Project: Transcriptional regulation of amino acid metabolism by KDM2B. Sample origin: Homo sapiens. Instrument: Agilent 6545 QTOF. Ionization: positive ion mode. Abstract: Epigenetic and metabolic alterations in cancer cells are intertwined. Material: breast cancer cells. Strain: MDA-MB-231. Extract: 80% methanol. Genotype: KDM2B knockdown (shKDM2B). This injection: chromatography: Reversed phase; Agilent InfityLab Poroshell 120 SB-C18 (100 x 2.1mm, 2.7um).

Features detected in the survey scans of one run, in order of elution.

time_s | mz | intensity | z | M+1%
968 | 136.9892 | 6.5e5 | - | -
968 | 165.9874 | 4.6e5 | - | -
968 | 295.2254 | 3.7e5 | - | -
968 | 327.2522 | 1.9e5 | - | -
968 | 326.3239 | 1.9e5 | - | -
969 | 290.2683 | 8.2e5 | - | -
969 | 236.0731 | 5.2e5 | - | -
969 | 241.2153 | 2.7e5 | - | -
969 | 372.3467 | 2.0e5 | - | -
969 | 111.0804 | 1.8e5 | - | -
970 | 107.0491 | 9.4e5 | - | -
970 | 237.2202 | 4.0e5 | 1 | 24
970 | 275.2207 | 2.4e5 | - | -
971 | 336.2274 | 6.4e5 | 1 | 21
971 | 252.1952 | 5.7e5 | - | -
971 | 364.2582 | 3.5e5 | 1 | 21
971 | 341.1828 | 3.4e5 | - | -
971 | 273.2416 | 3.0e5 | - | -
971 | 339.3364 | 2.9e5 | 1 | 30
971 | 253.2156 | 7.3e5 | - | -
971 | 383.1261 | 2.7e5 | 1 | 24
971 | 390.2841 | 2.5e5 | - | -
971 | 373.2578 | 1.9e5 | - | -
972 | 257.2099 | 3.7e5 | - | -
973 | 278.1740 | 7.6e5 | - | -
973 | 300.2884 | 2.3e5 | 1 | 18
973 | 302.2682 | 1.8e5 | - | -
973 | 298.2730 | 6.9e5 | - | -
973 | 411.1219 | 4.1e5 | 1 | 26
973 | 239.2000 | 2.3e5 | - | -
974 | 325.3198 | 8.5e5 | - | -
975 | 429.1122 | 8.3e5 | 1 | 24
975 | 306.2628 | 4.6e5 | - | -
975 | 241.2267 | 3.1e5 | - | -
976 | 181.0379 | 4.9e5 | - | -
976 | 267.2419 | 3.3e5 | - | -
976 | 353.3519 | 3.1e5 | 1 | 23
976 | 257.2469 | 3.3e5 | - | -
976 | 348.2527 | 2.5e5 | 1 | 31
977 | 273.2051 | 2.2e5 | - | -
977 | 268.2623 | 2.1e5 | - | -
977 | 239.2360 | 1.8e5 | - | -
978 | 385.1325 | 2.2e5 | - | -
978 | 284.1886 | 2.1e5 | - | -
978 | 289.1436 | 1.5e5 | - | -
979 | 235.2051 | 3.4e5 | - | -
979 | 519.1420 | 2.6e5 | 1 | 29
979 | 241.2268 | 2.5e5 | - | -
980 | 253.2155 | 1.1e6 | 1 | 19
980 | 197.0103 | 7.6e5 | - | -
980 | 369.1241 | 3.3e5 | 1 | 17
980 | 247.2260 | 2.0e5 | - | -
980 | 264.2525 | 1.5e5 | - | -
980 | 199.1687 | 1.5e6 | - | -
980 | 287.2204 | 9.2e5 | - | -
980 | 111.1168 | 6.1e5 | - | -
980 | 468.3067 | 5.5e5 | 1 | 30
980 | 219.0469 | 3.6e5 | - | -
982 | 325.2269 | 2.7e5 | - | -
983 | 332.3305 | 4.7e5 | - | -
983 | 307.1894 | 2.9e5 | - | -
983 | 310.9135 | 1.5e5 | - | -
984 | 214.2157 | 8.0e5 | 1 | 13
984 | 241.2153 | 2.5e5 | - | -
984 | 235.1683 | 2.3e5 | - | -
984 | 308.2783 | 2.2e5 | - | -
984 | 309.3254 | 1.9e5 | - | -
985 | 276.2162 | 2.8e5 | - | -
985 | 356.2783 | 1.8e5 | - | -
987 | 255.2309 | 1.2e6 | - | -
987 | 290.2683 | 6.0e5 | - | -
987 | 352.3053 | 4.2e5 | - | -
987 | 384.3467 | 4.4e5 | 1 | 40
988 | 258.2420 | 8.0e5 | 1 | 14
988 | 314.2678 | 3.9e5 | - | -
988 | 440.4095 | 3.7e5 | - | -
988 | 403.2323 | 3.1e5 | - | -
988 | 114.0663 | 2.3e5 | - | -
988 | 441.4118 | 2.0e5 | - | -
988 | 342.2990 | 1.9e5 | - | -
989 | 297.2419 | 8.2e5 | - | -
989 | 311.2569 | 3.3e5 | - | -
990 | 253.2155 | 1.3e6 | 1 | 15
990 | 396.3316 | 7.4e5 | 1 | 20
990 | 330.2631 | 4.4e5 | - | -
990 | 293.2077 | 3.5e5 | - | -
990 | 334.3089 | 2.2e5 | - | -
990 | 298.2729 | 2.1e5 | - | -
990 | 235.2051 | 6.0e5 | 1 | 19
990 | 359.3149 | 3.0e5 | - | -
990 | 301.2368 | 1.6e5 | - | -
991 | 257.2099 | 3.9e5 | - | -
991 | 485.1224 | 3.4e5 | 1 | 26
991 | 239.2000 | 2.6e5 | - | -
991 | 390.3203 | 2.4e5 | - | -
992 | 316.2841 | 1.4e6 | 1 | 18
992 | 299.2571 | 1.3e6 | 1 | 21
992 | 440.3570 | 6.4e5 | - | -
992 | 302.2685 | 5.3e5 | 1 | 18
992 | 358.3672 | 4.1e5 | - | -
992 | 330.2987 | 3.4e5 | - | -
992 | 256.2262 | 2.3e5 | - | -
992 | 127.0725 | 2.3e5 | - | -
992 | 341.3043 | 1.6e5 | - | -
992 | 372.3467 | 4.7e5 | 1 | 23
992 | 263.2362 | 4.6e5 | 1 | 24
992 | 310.2005 | 2.8e5 | - | -
992 | 344.3147 | 2.7e5 | 1 | 20
992 | 321.2386 | 1.9e5 | - | -
992 | 320.2420 | 1.8e5 | - | -
993 | 410.3252 | 1.5e5 | - | -
994 | 484.3833 | 5.8e5 | 1 | 26
995 | 171.9888 | 2.3e5 | - | -
995 | 199.1800 | 7.4e5 | - | -
995 | 290.2683 | 4.4e5 | - | -
995 | 325.3198 | 2.6e5 | - | -
995 | 258.2056 | 2.0e5 | - | -
995 | 312.3250 | 1.8e5 | - | -
995 | 273.2415 | 1.6e5 | - | -
996 | 298.3459 | 5.3e5 | - | -
996 | 468.3069 | 4.7e5 | 1 | 25
996 | 528.4094 | 4.4e5 | 1 | 26
996 | 237.2202 | 2.4e5 | - | -
996 | 339.2060 | 1.8e5 | - | -
996 | 172.9875 | 1.7e5 | - | -
997 | 437.3724 | 1.5e5 | - | -
997 | 505.1437 | 4.1e5 | 1 | 33
997 | 572.4361 | 3.4e5 | 1 | 28
997 | 402.3751 | 2.8e5 | 1 | 29
997 | 368.3871 | 1.7e5 | - | -
998 | 459.4140 | 3.8e5 | 1 | 33
998 | 198.1846 | 3.7e5 | - | -
998 | 259.1893 | 2.9e5 | - | -
998 | 408.3078 | 2.0e5 | - | -
999 | 226.1796 | 9.7e5 | - | -
999 | 243.1948 | 6.1e5 | - | -
999 | 209.1530 | 5.2e5 | 1 | 15
999 | 95.0858 | 3.6e5 | - | -
999 | 173.1321 | 2.7e5 | - | -
999 | 616.4624 | 2.5e5 | 1 | 30
999 | 211.1685 | 2.4e5 | - | -
999 | 163.1476 | 2.3e5 | - | -
999 | 367.3672 | 2.1e5 | - | -
999 | 181.1581 | 2.0e5 | - | -
999 | 191.1423 | 1.9e5 | - | -
999 | 242.2106 | 9.3e5 | - | -
999 | 327.3354 | 3.4e5 | - | -
999 | 386.3250 | 3.1e5 | 1 | 30
999 | 315.1730 | 2.2e5 | - | -
999 | 193.1579 | 2.0e5 | - | -
999 | 374.3616 | 1.6e5 | - | -
1000 | 390.2838 | 7.3e5 | - | -
1000 | 531.4063 | 4.4e5 | - | -
1000 | 494.3239 | 3.7e5 | 1 | 32
1000 | 329.2096 | 2.3e5 | - | -
1000 | 660.4870 | 1.8e5 | 1 | 31
1001 | 221.1895 | 1.7e5 | - | -
1002 | 362.2890 | 1.7e5 | - | -
1003 | 319.1552 | 1.8e5 | - | -
1003 | 111.0804 | 1.8e5 | - | -
1004 | 227.2000 | 2.2e5 | - | -
1004 | 288.2526 | 9.9e5 | 1 | 17
1004 | 253.2155 | 8.3e5 | 1 | 17
1004 | 225.2204 | 4.3e5 | - | -
1004 | 430.3882 | 2.7e5 | - | -
1004 | 239.2359 | 1.5e5 | - | -
1005 | 316.2841 | 1.1e6 | - | -
1005 | 314.2678 | 6.7e5 | 1 | 20
1005 | 293.2077 | 2.8e5 | - | -
1006 | 396.2400 | 1.4e6 | 1 | 21
1006 | 379.2140 | 2.1e5 | - | -
1006 | 361.3119 | 1.5e5 | - | -
1006 | 255.2309 | 1.4e6 | 1 | 15
1006 | 400.3771 | 2.1e5 | - | -
1006 | 370.3309 | 2.0e5 | - | -
1006 | 237.2203 | 2.0e5 | 1 | 17
1006 | 273.2415 | 1.8e5 | - | -
1006 | 565.4315 | 1.7e5 | - | -
1006 | 348.3099 | 1.6e5 | - | -
1006 | 422.3647 | 1.4e5 | 1 | 28
1007 | 223.2048 | 3.4e5 | - | -
1007 | 317.2680 | 3.2e5 | - | -
1008 | 324.2886 | 1.5e5 | - | -
1008 | 399.3459 | 1.5e5 | - | -
1009 | 412.4039 | 3.7e5 | - | -
1009 | 330.2631 | 1.8e5 | - | -
1009 | 388.3929 | 1.1e6 | 1 | 29
1009 | 564.4288 | 4.6e5 | - | -
1009 | 272.2579 | 3.7e5 | - | -
1009 | 241.2267 | 2.9e5 | - | -
1009 | 298.2729 | 2.5e5 | - | -
1009 | 610.1819 | 2.0e5 | - | -
1010 | 353.3519 | 6.7e5 | 1 | 27
1010 | 339.2058 | 4.0e5 | - | -
1010 | 239.1272 | 1.7e5 | - | -
1010 | 760.4627 | 1.6e5 | 1 | 62
1011 | 158.1536 | 4.6e5 | - | -
1012 | 372.3467 | 7.8e5 | 1 | 20
1012 | 716.4367 | 1.9e5 | 1 | 44
1013 | 383.1400 | 1.2e6 | 1 | 23
1013 | 400.1665 | 4.2e5 | 1 | 24
1013 | 428.1978 | 3.2e5 | 1 | 23
1013 | 480.1566 | 2.1e5 | 1 | 45
1013 | 281.2577 | 9.8e5 | 1 | 15
1013 | 416.3902 | 3.8e5 | - | -
1013 | 442.4430 | 2.9e5 | 1 | 42
1013 | 381.3823 | 2.5e5 | 1 | 30
1014 | 411.4008 | 1.2e6 | - | -
1014 | 328.2142 | 2.9e5 | - | -
1014 | 261.2415 | 2.1e5 | - | -
1014 | 278.2685 | 2.1e5 | - | -
1015 | 494.3238 | 3.2e5 | - | -
1016 | 414.3565 | 1.8e5 | - | -
1018 | 253.2518 | 3.1e5 | - | -
1018 | 322.2944 | 1.9e5 | - | -
1018 | 326.2681 | 6.4e5 | 1 | 21
1018 | 636.5916 | 5.7e5 | - | -
1018 | 281.2466 | 5.3e5 | 1 | 26
1018 | 183.1012 | 1.7e5 | - | -
1018 | 343.2834 | 1.7e5 | - | -
1018 | 443.3698 | 1.5e5 | - | -
1019 | 502.2918 | 1.4e6 | 1 | 32
1019 | 321.2391 | 6.5e5 | - | -
1019 | 311.2932 | 6.0e5 | - | -
1019 | 366.3205 | 5.5e5 | 1 | 16
1019 | 328.3203 | 3.6e5 | - | -
1019 | 330.2990 | 2.3e5 | - | -
1019 | 458.3259 | 1.5e5 | - | -
1020 | 637.5944 | 2.6e5 | - | -
1020 | 265.2519 | 2.5e5 | - | -
1021 | 410.3464 | 6.6e5 | - | -
1021 | 544.3395 | 5.0e5 | 1 | 28
1021 | 293.2079 | 4.4e5 | - | -
1021 | 520.3389 | 2.7e5 | 1 | 29
1022 | 288.2527 | 1.4e6 | 1 | 17
1022 | 411.4301 | 1.4e6 | 1 | 30
1022 | 253.2156 | 9.5e5 | 1 | 16
1022 | 369.3831 | 6.1e5 | - | -
1022 | 370.2939 | 4.5e5 | - | -
1022 | 272.2571 | 3.9e5 | - | -
1022 | 398.3733 | 2.4e5 | - | -
1022 | 323.2552 | 2.1e5 | - | -
1022 | 371.1000 | 2.0e5 | - | -
1022 | 324.2523 | 2.0e5 | - | -
1022 | 346.3303 | 1.6e5 | - | -
1023 | 454.3730 | 7.3e5 | 1 | 24
1023 | 438.2656 | 5.8e5 | 1 | 31
1023 | 298.2728 | 5.1e5 | - | -
1023 | 157.1330 | 3.4e5 | - | -
1023 | 397.4136 | 2.5e5 | - | -
1023 | 438.4113 | 1.5e5 | - | -
1023 | 425.4086 | 6.3e5 | 1 | 28
1023 | 586.3976 | 2.1e5 | 1 | 40
1024 | 498.3985 | 5.7e5 | 1 | 25
1024 | 131.9610 | 1.9e5 | - | -
1025 | 436.2599 | 1.0e6 | 1 | 31
1025 | 380.1969 | 9.8e5 | - | -
1025 | 700.5062 | 8.7e5 | 1 | 40
1025 | 130.1587 | 5.0e5 | - | -
1025 | 283.0723 | 2.5e5 | - | -
1025 | 385.1521 | 2.1e5 | - | -
1025 | 227.2110 | 1.5e5 | - | -
1025 | 405.2621 | 5.7e5 | 1 | 27
1025 | 542.4239 | 5.4e5 | 1 | 36
1025 | 430.4061 | 2.5e5 | - | -
1025 | 395.3868 | 1.5e5 | - | -
1026 | 318.2996 | 1.2e6 | 1 | 22
1026 | 586.4513 | 6.4e5 | 1 | 36
1026 | 647.6443 | 4.7e5 | 1 | 41
1026 | 414.3207 | 3.5e5 | - | -
1026 | 127.1115 | 2.3e5 | - | -
1027 | 407.2781 | 4.0e5 | - | -
1027 | 368.3147 | 3.8e5 | - | -
1027 | 301.2730 | 2.3e5 | - | -
1027 | 381.2959 | 1.1e6 | 1 | 27
1027 | 630.4774 | 6.7e5 | 1 | 33
1027 | 404.3720 | 3.7e5 | - | -
1027 | 458.3465 | 3.7e5 | 1 | 25
1027 | 424.3043 | 2.4e5 | - | -
1028 | 674.5032 | 3.3e5 | 1 | 28
1028 | 334.2943 | 3.2e5 | - | -
1028 | 459.2391 | 2.4e5 | 1 | 33
1028 | 402.3370 | 2.3e5 | - | -
1028 | 315.2515 | 2.1e5 | - | -
1028 | 327.3356 | 1.8e5 | - | -
1029 | 341.3041 | 1.2e6 | 1 | 18
1029 | 267.2672 | 4.9e5 | 1 | 23
1029 | 546.3992 | 3.5e5 | 1 | 54
1029 | 295.2736 | 3.8e5 | - | -
1029 | 358.3303 | 1.9e5 | - | -
1029 | 386.3616 | 1.5e5 | - | -
1030 | 326.3044 | 5.1e5 | - | -
1031 | 485.2894 | 4.8e5 | 1 | 25
1031 | 281.2465 | 4.6e5 | - | -
1031 | 530.3474 | 4.5e5 | - | -
1031 | 590.4249 | 3.4e5 | 1 | 33
1032 | 320.2787 | 6.7e5 | - | -
1032 | 303.2517 | 6.4e5 | - | -
1032 | 325.2340 | 1.7e5 | - | -
1032 | 634.4524 | 3.4e5 | 1 | 47
1033 | 407.2673 | 1.2e6 | 1 | 27
1033 | 362.2100 | 8.2e5 | - | -
1033 | 281.2576 | 4.5e5 | - | -
1033 | 435.2996 | 3.1e5 | - | -
1033 | 232.0746 | 2.9e5 | - | -
1033 | 678.4784 | 2.4e5 | 1 | 48
1033 | 722.5040 | 1.8e5 | 1 | 38
1033 | 330.2993 | 1.5e5 | - | -
1033 | 384.1923 | 1.5e5 | - | -
1034 | 114.0661 | 2.0e5 | - | -
1035 | 532.4387 | 5.3e5 | 1 | 36
1035 | 114.0549 | 1.9e5 | - | -
1035 | 372.2397 | 1.8e5 | - | -
1035 | 600.4120 | 1.6e5 | - | -
1035 | 292.2838 | 1.5e5 | - | -
1036 | 131.9749 | 1.8e5 | - | -
1036 | 436.4327 | 1.6e5 | - | -
1036 | 399.3569 | 7.8e5 | 1 | 26
1037 | 422.2883 | 8.5e5 | 1 | 26
1037 | 127.1115 | 4.4e5 | - | -
1037 | 367.1311 | 3.6e5 | 1 | 26
1037 | 381.3819 | 3.1e5 | - | -
1037 | 336.3092 | 1.9e5 | - | -
1038 | 281.2464 | 6.8e5 | 1 | 19
1038 | 380.3353 | 3.2e5 | - | -
1038 | 361.3117 | 2.1e5 | - | -
1039 | 300.2600 | 2.9e5 | - | -
1039 | 185.1642 | 1.9e5 | - | -
1040 | 496.3391 | 1.2e6 | 1 | 24
1040 | 310.2005 | 1.9e5 | - | -
1040 | 515.4111 | 1.6e5 | - | -
1041 | 424.3618 | 5.3e5 | 1 | 25
1041 | 522.4357 | 2.2e5 | 1 | 41
1041 | 284.2654 | 2.1e5 | - | -
1041 | 360.3609 | 2.0e5 | - | -
1041 | 468.3877 | 5.8e5 | 1 | 27
1042 | 688.5200 | 1.5e6 | - | -
1042 | 290.2682 | 6.0e5 | - | -
1042 | 272.2577 | 4.5e5 | - | -
1043 | 512.4142 | 7.4e5 | 1 | 28
1043 | 732.5447 | 7.3e5 | 1 | 39
1043 | 346.2939 | 1.9e5 | - | -
1043 | 381.3361 | 1.8e5 | - | -
1043 | 398.3614 | 1.7e5 | - | -
1043 | 454.4600 | 1.7e5 | 1 | 45
1044 | 556.4413 | 1.1e6 | 1 | 28
1044 | 330.2089 | 7.9e5 | - | -
1044 | 181.0488 | 6.0e5 | - | -
1044 | 389.2673 | 3.1e5 | - | -
1044 | 776.5720 | 2.8e5 | 1 | 43
1044 | 413.2648 | 2.3e5 | - | -
1044 | 646.4996 | 1.7e5 | - | -
1044 | 397.3026 | 1.5e5 | - | -
1044 | 255.2308 | 9.9e5 | - | -
1044 | 292.2837 | 6.4e5 | - | -
1044 | 275.2575 | 5.3e5 | 1 | 20
1046 | 689.5238 | 5.6e5 | - | -
1046 | 335.1640 | 2.3e5 | - | -
1046 | 416.2667 | 2.0e5 | - | -
1046 | 295.2627 | 2.0e5 | - | -
1046 | 627.4661 | 1.7e5 | - | -
1046 | 158.0120 | 1.7e5 | - | -
1046 | 405.2630 | 3.0e5 | 1 | 33
1046 | 319.2836 | 1.9e5 | - | -
1046 | 287.2571 | 1.8e5 | - | -
1046 | 450.3203 | 1.7e5 | - | -
1047 | 316.2840 | 1.4e6 | 1 | 21
1047 | 422.2883 | 7.2e5 | 1 | 29
1047 | 269.2462 | 6.2e5 | 1 | 20
1047 | 321.2387 | 2.9e5 | - | -
1047 | 263.2362 | 2.8e5 | 1 | 27
1048 | 344.3148 | 5.2e5 | - | -
1048 | 380.3352 | 4.9e5 | - | -
1048 | 534.4353 | 4.9e5 | 1 | 40
1048 | 417.3348 | 1.8e5 | - | -
1048 | 429.4295 | 1.6e5 | - | -
1048 | 480.3067 | 5.1e5 | 1 | 23
1048 | 302.2679 | 2.8e5 | - | -
1048 | 286.2727 | 2.3e5 | - | -
1048 | 414.4110 | 2.1e5 | - | -
1049 | 283.2623 | 1.4e6 | 1 | 20
1049 | 424.3619 | 4.1e5 | 1 | 29
1049 | 334.2942 | 1.8e5 | - | -
1050 | 336.3253 | 1.1e6 | 1 | 21
1050 | 348.2732 | 2.2e5 | - | -
1051 | 414.2987 | 5.7e5 | 1 | 36
1051 | 468.3879 | 4.4e5 | - | -
1051 | 389.2673 | 5.4e5 | 1 | 22
1051 | 424.3042 | 4.0e5 | - | -
1051 | 512.4142 | 3.6e5 | 1 | 36
1051 | 452.3357 | 1.6e5 | - | -
1052 | 340.3196 | 4.7e5 | - | -
1052 | 387.3642 | 4.0e5 | - | -
1052 | 554.1754 | 3.6e5 | 1 | 42
1053 | 522.3535 | 1.4e6 | 1 | 30
1053 | 343.2621 | 9.4e5 | - | -
1053 | 368.4238 | 7.1e5 | 1 | 26
1053 | 280.2625 | 3.8e5 | - | -
1053 | 416.3720 | 2.5e5 | - | -
1054 | 371.3148 | 8.1e5 | 1 | 24
